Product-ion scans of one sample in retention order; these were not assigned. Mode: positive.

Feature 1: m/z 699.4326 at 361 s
   mass/charge         Height
      123.0840            512
      251.1454            342
      266.8365            236
      287.1800            293
      323.1192            334
      335.0593            236
      341.1765            374
      367.2137            171
      389.1661            277
      409.1439            521
      434.3090            260
      443.1902            277
      482.5003            317
      483.2337            317
      485.2668            504
      518.9529            138
      541.2416            301
      570.3538            220
      583.1542            480
      595.2794            187
      598.3481            350
      615.7148            293
      623.3811            179
      643.3668            252
      644.0273            309
      653.3243            423
      681.4389           1000
      690.7404            285
      696.4029            325
      696.4554            130
      697.3983            260
      697.4350            366

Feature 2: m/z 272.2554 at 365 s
   mass/charge         Height
       95.0869            175
      111.0771            145
      177.0564            135
      177.1116            128
      210.1561            113
      211.2052             85
      213.9745            153
      254.2414            125
      255.1228            143
      255.2192            153
      255.2426            183
      272.2536           1000

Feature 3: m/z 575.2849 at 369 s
   mass/charge         Height
      173.1227            123
      191.1046             44
      193.1241            121
      197.1016             97
      227.1266            252
      239.0862            121
      283.1106             94
      313.2688            136
      314.0948            148
      317.2180            128
      321.2317             99
      330.0394            116
      341.0664            111
      354.8392             75
      359.2007            160
      367.2683            121
      426.2238            119
      428.2543             92
      435.3560            169
      436.2307             99
      526.2424            119
      535.1244             82
      552.7264             29
      557.3095             61
      558.1868             41
      559.3166             97
      575.2816           1000

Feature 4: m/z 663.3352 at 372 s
   mass/charge         Height
      111.1157            109
      151.0734             91
      165.1289            102
      170.9860             87
      178.0866             87
      195.1225             66
      199.0612             76
      205.1426             72
      253.1150             54
      265.1559             61
      267.1985             63
      281.1841             77
      303.9609             52
      325.2161             80
      341.9425             60
      346.2425            101
      369.2808             91
      389.0912             71
      400.3023             69
      457.2875             74
      469.0305             52
      501.3134             61
      533.3310             58
      540.1838             57
      541.3035             65
      543.3898            124
      544.2263             52
      545.3997             66
      561.4036             82
      584.3516             52
      618.9827             74
      627.1099             74
      644.5103             54
      661.2435             55
      661.4208             90
      663.3361           1000

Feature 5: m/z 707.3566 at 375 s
   mass/charge         Height
      132.0957            112
      160.0029             75
      219.1679             52
      227.2068             43
      231.0247             49
      261.1216             64
      287.1624             76
      303.2100             55
      307.2058             55
      317.2120             72
      322.2515             57
      353.1544             67
      362.2419             78
      380.1424             73
      385.3090             52
      398.1045             66
      412.4422             48
      445.3262             57
      455.3103             63
      457.3159             63
      466.3152             67
      469.3316             52
      481.3450             46
      521.3007             63
      527.2357             67
      531.3030             57
      543.3758             61
      573.1509             52
      579.3651             64
      587.3998             69
      588.4092             66
      627.4784             64
      643.3892             72
      643.9885             78
      705.4488             58
      707.3652           1000

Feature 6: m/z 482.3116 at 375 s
   mass/charge         Height
       87.0410            119
       95.0881            136
      133.0797             85
      135.1156            164
      283.2612           1000
      284.2699            107
      297.2457            109
      353.2357             65
      375.2001             89
      395.1307             45
      449.2935             65
      482.3112            413

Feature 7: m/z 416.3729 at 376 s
   mass/charge         Height
      121.0624            259
      177.0155            168
      213.0435            119
      231.0966             98
      247.2444             49
      257.1217            143
      297.0714             88
      297.2758           1000
      298.2834            302
      326.3031            174
      358.3637             58
      381.1968             98
      383.1299            125
      392.4187             88
      416.3688            902

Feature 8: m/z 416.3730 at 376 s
   mass/charge         Height
       81.0674             78
      111.0463             62
      183.0953             54
      211.1233             37
      275.2285             51
      287.9648             62
      297.2393             34
      297.2808            575
      298.2798             54
      301.1443             83
      312.2836             50
      314.8778             44
      333.2304             50
      355.2749             50
      358.1057             40
      414.3069             26
      416.3769           1000

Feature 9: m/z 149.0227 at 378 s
   mass/charge         Height
       93.0356             84
      149.0210           1000

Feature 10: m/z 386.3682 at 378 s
   mass/charge         Height
      173.1304            243
      181.0105            204
      191.1414            136
      223.0617            456
      243.1254            272
      249.0789            209
      256.1194            233
      267.1042            165
      283.2573            471
      285.1557            355
      297.0912            335
      297.2749            665
      297.3407            131
      298.2747            102
      299.0587            131
      299.1760            170
      301.8580            369
      301.9711            189
      310.2823            262
      313.0850            335
      324.3336           1000
      354.1801            316
      369.0866             58
      369.2262            214
      370.8480             78
      382.8662             97
      383.0202            165
      384.1104            102
      384.3473            612

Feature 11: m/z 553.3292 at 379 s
   mass/charge         Height
      125.0934             39
      144.0992            154
      184.1244             66
      203.1584            109
      207.1416            133
      219.1745            129
      233.0710             69
      274.1931             51
      284.1892             96
      293.1688             90
      322.9811            111
      343.2553             83
      365.2304            111
      375.2144             92
      393.1924             94
      398.2344             71
      497.2462             36
      506.9723            103
      517.3489             81
      521.3844             90
      533.2289             86
      536.3324             64
      551.3586            285
      553.3318           1000

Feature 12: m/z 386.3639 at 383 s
   mass/charge         Height
       91.0539            104
       92.0583            130
      168.0539            156
      205.1981             50
      241.1797            115
      253.1301            115
      260.9760            113
      270.9215            110
      297.2748           1000
      298.2796            532
      298.3134            108
      302.7366             41
      319.0359             45
      324.3244            110
      329.2094             76
      342.1747             80
      384.3396             45
      386.3669            582

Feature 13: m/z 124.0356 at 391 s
   mass/charge         Height
      107.0587            145
      115.9668            212
      124.0359           1000

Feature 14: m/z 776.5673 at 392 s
   mass/charge         Height
      177.1087            275
      178.1143            135
      255.1377            144
      309.2963            261
      310.1223            104
      318.1566            306
      321.2126            270
      323.1384            261
      349.1705            180
      368.1772            243
      383.2335            185
      399.2252            248
      409.9510            207
      419.2350            234
      423.2458            230
      475.2063            252
      496.4117            135
      541.9709            252
      543.2388            113
      589.2541            243
      599.4819            162
      630.2435            104
      631.3001            288
      642.3860            194
      661.3311            135
      667.4276            144
      669.0018             77
      693.9869            194
      715.5136            117
      731.5090            144
      743.4191            162
      759.4344            167
      773.4224             99
      774.4363            153
      776.5739           1000

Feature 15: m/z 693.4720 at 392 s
   mass/charge         Height
       86.0965             62
      176.9739             48
      189.1118             34
      209.1481             32
      249.1205             25
      281.1557             56
      331.0125             24
      332.1609             36
      345.2732             36
      354.2834             24
      358.2414             36
      361.1534             26
      366.1902             24
      385.1670             42
      393.2575             23
      425.2762             20
      429.2379             20
      433.3238             26
      439.3179             32
      486.3359             34
      531.3184             26
      535.2967             25
      537.3678             34
      581.3576             21
      644.9009             33
      662.5718             30
      673.4742             27
      677.3519             22
      687.6810             20
      689.5126             58
      690.5281             25
      690.5519             26
      691.3364             54
      691.4402             21
      691.4828             22
      693.4759           1000

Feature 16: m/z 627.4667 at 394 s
   mass/charge         Height
       89.0661            225
      113.0597            193
      125.0657            236
      133.0845            589
      169.1882            156
      171.1045            153
      177.1113            647
      186.1348            156
      199.0921            164
      203.1721            182
      217.1167            175
      221.1343            505
      228.1547            178
      243.1734            175
      251.0791            164
      258.2423            200
      265.1717            240
      268.1903            218
      289.1534            149
      301.2663            258
      308.9405            240
      321.2357            156
      325.2827            211
      327.1953            149
      331.2968            175
      339.2643            298
      345.1471            182
      371.2208            222
      409.3498            211
      433.3643            167
      446.3760            182
      467.3157            222
      562.9921            149
      609.4056            218
      624.0283            215
      627.4611           1000

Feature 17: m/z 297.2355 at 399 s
   mass/charge         Height
       81.0705            965
       95.0846            500
      158.0959            453
      211.9546            372
      217.9446            872
      229.9539            546
      235.2380            407
      239.2428            941
      247.2472            384
      257.2478           1000
      261.2145            395
      263.2415            337
      279.2284            488
      281.2475            325
      295.1204            558

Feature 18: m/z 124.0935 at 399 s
   mass/charge         Height
      124.0389            386
      124.0862           1000
      124.3779             14

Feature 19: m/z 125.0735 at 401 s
   mass/charge         Height
      124.0364            150
      124.0863           1000
      125.0295             37
      125.0829            300

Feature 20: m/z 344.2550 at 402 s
   mass/charge         Height
      219.2070            928
      243.1266            836
      281.2495           1000
      298.2536            673
      300.2653            709

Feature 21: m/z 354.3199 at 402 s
   mass/charge         Height
      115.0612             72
      117.0733            140
      147.0909             90
      162.1382             69
      177.1324             80
      225.0695             71
      231.1310             49
      239.2083             62
      263.2428             56
      267.1851             53
      283.0735             74
      293.3004             80
      295.2976            100
      296.2818             99
      313.2873            168
      314.2957             52
      316.0724             38
      319.3026             43
      329.3264             50
      331.2143             49
      331.3037            509
      332.3037            211
      333.3077             58
      336.2327             55
      349.3091            128
      354.3182           1000

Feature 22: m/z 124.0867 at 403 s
   mass/charge         Height
      123.0905             32
      123.1192             61
      124.0349            129
      124.0870           1000

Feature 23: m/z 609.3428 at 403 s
   mass/charge         Height
       80.9495             97
      168.0750            138
      219.1716             64
      237.1249            110
      275.0534             76
      277.2150            116
      280.1290            104
      281.1989             68
      291.1683             64
      295.2065            106
      307.1991             68
      309.1682            131
      325.6571             42
      335.1807             72
      355.1406             74
      363.2610             95
      369.2981             76
      387.2126             68
      416.9963             83
      419.3382             87
      449.2364             53
      452.3116             30
      465.2182            136
      474.3837             64
      477.2401            144
      491.8881            106
      549.1443             30
      571.3215             81
      577.2812            119
      593.4280             64
      607.3502            163
      607.3847            157
      607.4317             45
      609.3381           1000

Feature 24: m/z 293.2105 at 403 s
   mass/charge         Height
       99.0787            774
      128.0641            560
      151.1110            747
      173.0680            493
      203.1784            373
      219.1204           1000
      227.0979            427
      229.1944            747
      245.1103            707
      275.1933            947
      291.1461            600

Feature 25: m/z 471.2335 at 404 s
   mass/charge         Height
      142.9392            129
      151.0116             63
      185.1404            104
      247.1568             60
      294.9419             59
      299.2639             69
      383.1913             59
      391.3366             59
      392.3142             81
      435.3439             41
      436.3100             59
      437.3450             82
      455.3441             78
      471.2344           1000

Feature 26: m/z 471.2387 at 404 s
   mass/charge         Height
       83.0828            180
      142.9426            297
      179.1795            118
      185.1287            186
      195.1177            124
      215.1425             68
      220.0586            136
      221.1368            207
      223.1646             74
      299.1363            155
      329.1713            142
      329.2026            133
      407.2626            155
      435.3022             93
      442.8387             77
      454.3316            124
      456.3495             62
      467.9725             59
      471.2360           1000

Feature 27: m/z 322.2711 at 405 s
   mass/charge         Height
       98.9844            475
      126.0303            163
      265.1788            142
      322.2706           1000

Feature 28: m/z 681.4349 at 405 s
   mass/charge         Height
      117.0878            689
      168.0358            637
      177.1145            584
      184.0662            650
      186.1324            676
      201.0102            727
      204.1819            831
      211.0890            442
      215.1426            468
      225.1085            468
      227.1256            610
      227.1634            442
      240.9310            416
      257.0738            468
      298.1939           1000
      299.2232            403
      318.9701            805
      324.2709            429
      359.2118            624
      379.1867            520
      409.3664            533
      415.2494            650
      459.3494            819
      461.2052            494
      469.3253            494
      471.2158            546
      479.2670            870
      493.3188            949
      494.3370            533
      514.3350            416
      627.2374            559
      648.4016            429
      648.4839            494
      663.4170            442
      679.4020            610
      679.4644            883

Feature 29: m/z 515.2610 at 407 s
   mass/charge         Height
       87.0413             77
      123.1137             74
      125.1327             94
      181.1283             94
      193.0687            145
      211.0390             73
      239.1844             94
      245.0644             31
      246.1606             54
      249.0045             36
      251.1682             46
      299.1577             75
      301.0824             63
      328.3252             50
      370.3307             58
      393.9597             47
      395.3096             90
      400.3029             53
      421.2956             20
      429.0097             63
      453.3242             60
      513.3464             33
      515.2584           1000

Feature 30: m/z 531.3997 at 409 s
   mass/charge         Height
      137.1330            583
      159.1157            316
      163.1141            358
      177.1177            369
      201.9684            353
      207.1719            283
      219.1380            342
      219.1696            321
      227.1338            374
      237.1590            268
      239.1569            268
      245.1494            289
      257.0617            337
      257.1428            273
      280.2373            305
      289.1863            257
      299.1962            358
      311.2880            931
      311.3155            251
      349.2065            358
      352.2965            294
      367.2493            209
      379.2461            305
      385.2496            198
      388.2786            412
      409.1891            326
      409.2650            225
      435.3690            942
      436.3735            551
      439.3188            203
      451.3144            449
      452.3978           1000
      478.3661            283
      484.2544            268
      512.0729            348
      529.3464            668

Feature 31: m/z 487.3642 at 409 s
   mass/charge         Height
      135.1199            159
      158.0542             75
      183.1003            116
      189.1294             72
      189.1601            211
      195.1237            116
      214.1409             91
      292.2208             85
      295.2176            106
      321.2402             79
      353.1813            124
      391.3369            215
      407.1060             58
      408.3776            132
      416.9907             50
      447.1721            120
      485.2894             91
      487.3603           1000

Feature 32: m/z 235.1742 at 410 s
   mass/charge         Height
       86.0971            760
      110.0772           1000
      187.1887            366

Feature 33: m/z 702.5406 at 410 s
   mass/charge         Height
       95.0487             69
       95.0827             79
      101.0587            114
      133.0864            121
      134.0938             76
      135.0991             72
      177.1088            144
      188.1271             86
      189.1288            131
      201.0918             76
      207.1436             98
      217.2002             91
      227.1254             75
      241.0946             71
      263.1977             69
      265.1693            144
      283.1651            124
      315.2865            105
      316.2918             61
      353.2221             69
      369.9456             65
      388.2350             62
      396.2302             79
      415.2179             69
      415.2477             62
      417.2748             89
      443.1144            111
      457.3514            193
      495.3287             69
      560.2859             97
      644.0292            146
      657.4882             76
      685.5001            236
      687.4828             63
      699.4185             63
      702.5363           1000

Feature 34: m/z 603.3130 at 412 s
   mass/charge         Height
       83.0508             42
      106.0719             32
      113.0925             28
      118.0802             42
      142.9456             32
      177.1303             45
      247.1756             32
      247.2085             31
      253.1113             44
      276.2130             37
      284.1644             27
      291.0752             29
      316.1926             40
      321.1252             15
      329.1854             33
      334.1644             36
      371.2278             32
      383.2981             42
      386.2327             33
      399.2411             24
      407.3374             25
      435.3237             22
      444.3778             19
      447.2770             16
      469.3531             18
      479.3223             17
      483.3656            109
      523.3586             17
      523.4504             40
      525.4100             27
      545.3019             24
      588.0225             34
      588.3898             20
      600.3583             22
      601.4052             27
      603.3150           1000

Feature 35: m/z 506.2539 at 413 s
   mass/charge         Height
      103.8865             68
      104.9288             68
      105.0691           1000
      106.0773            183
      111.0423            118
      119.0429            116
      163.0774             64
      177.1170             86
      193.0814            137
      233.1302             88
      235.0482            114
      249.1104            305
      250.1146            319
      251.1155            112
      251.1679            106
      255.1137             84
      274.1793            100
      323.2393             42
      369.1780            183
      383.1630            157
      428.2708            104
      429.2676             76
      454.3577             66
      469.2932             64
      472.3788             94
      489.2330            550
      490.2332            179
      491.2502             94

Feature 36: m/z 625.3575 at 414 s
   mass/charge         Height
      103.0952             53
      160.1141             76
      175.9619             68
      204.9721             54
      227.9766             55
      241.9427             46
      247.9350             58
      250.9140             56
      263.9462             59
      270.9220             41
      287.9341             57
      289.9566             41
      290.9340             78
      301.0589             67
      315.1573             45
      317.2240             44
      331.9542             58
      352.2603             48
      393.9673            111
      435.0057             56
      435.3159            105
      540.0137             79
      541.0051             84
      545.4033            980
      546.4045            417
      547.4137            127
      577.3224             50
      622.0297           1000
      623.0291            504
      623.4423             52

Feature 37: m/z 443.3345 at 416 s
   mass/charge         Height
      101.0541             15
      109.1022             13
      171.0156             19
      191.1088             14
      239.1252             10
      253.1008             11
      258.1074             12
      311.2847             12
      312.3029             15
      315.1819             11
      355.1951              7
      386.1490              9
      402.3153             14
      423.3502             10
      424.3618             13
      443.3333           1000

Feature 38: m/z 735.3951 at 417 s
   mass/charge         Height
      111.1150             21
      165.0898             32
      168.0406             32
      227.1283             31
      235.0949             26
      242.1682             18
      283.1122             21
      283.2595             22
      293.1888             20
      384.1352             17
      389.0997             18
      397.1133             19
      397.2414             19
      410.9005             20
      413.2364             23
      419.2679             26
      441.2931             26
      481.7289             17
      485.2438             19
      487.3206             20
      502.3742             19
      522.3050             19
      607.0501             20
      615.4401            131
      616.4390             38
      617.3867             18
      633.4482             51
      634.4722             24
      635.4569             50
      635.7531             22
      636.4962             22
      655.4925             42
      669.7606             19
      732.3833             28
      733.4301             47
      735.3939           1000

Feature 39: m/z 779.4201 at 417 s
   mass/charge         Height
       89.0593             27
      135.0935             46
      148.0477             30
      159.1145             37
      231.1175             30
      237.1378             37
      241.2545             37
      242.1037             32
      244.1250             22
      270.2390             30
      275.1333             43
      286.2916             24
      290.0952             40
      319.1391             38
      335.2577             33
      401.2964             22
      435.3136             42
      436.3006             27
      456.3120             32
      500.1739             22
      527.3997             24
      563.3711             36
      604.1545             24
      631.4299             34
      659.4697            138
      660.4643             22
      677.4772             31
      678.4843             47
      679.5269             24
      693.9899             67
      699.5281             25
      700.5610             25
      735.4178             22
      758.8153             25
      777.4783             24
      779.4185           1000

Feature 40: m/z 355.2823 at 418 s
   mass/charge         Height
       85.0458             19
       86.0449             17
       97.0990              7
       99.0597             14
      109.0951             16
      113.0804             11
      115.0562             13
      117.0681             13
      145.0982              8
      147.0793             22
      193.1959              7
      198.9155             11
      203.1804              9
      204.1826              9
      231.0824             15
      233.1939             11
      248.2151              8
      262.1292             13
      272.1545             12
      313.2899             54
      314.3011             21
      329.2867             12
      331.3008            155
      332.3076             83
      333.3017             29
      335.2650             14
      339.2871             15
      349.3115             27
      350.2997              9
      353.2864              7
      355.2805           1000

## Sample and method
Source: Homo sapiens
Mass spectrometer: maXis
Study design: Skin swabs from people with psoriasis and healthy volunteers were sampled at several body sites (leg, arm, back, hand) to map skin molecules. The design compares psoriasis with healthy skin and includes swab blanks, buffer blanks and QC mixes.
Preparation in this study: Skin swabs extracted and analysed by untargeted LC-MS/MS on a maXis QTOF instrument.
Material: skin swab
Clinical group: psoriasis
Title: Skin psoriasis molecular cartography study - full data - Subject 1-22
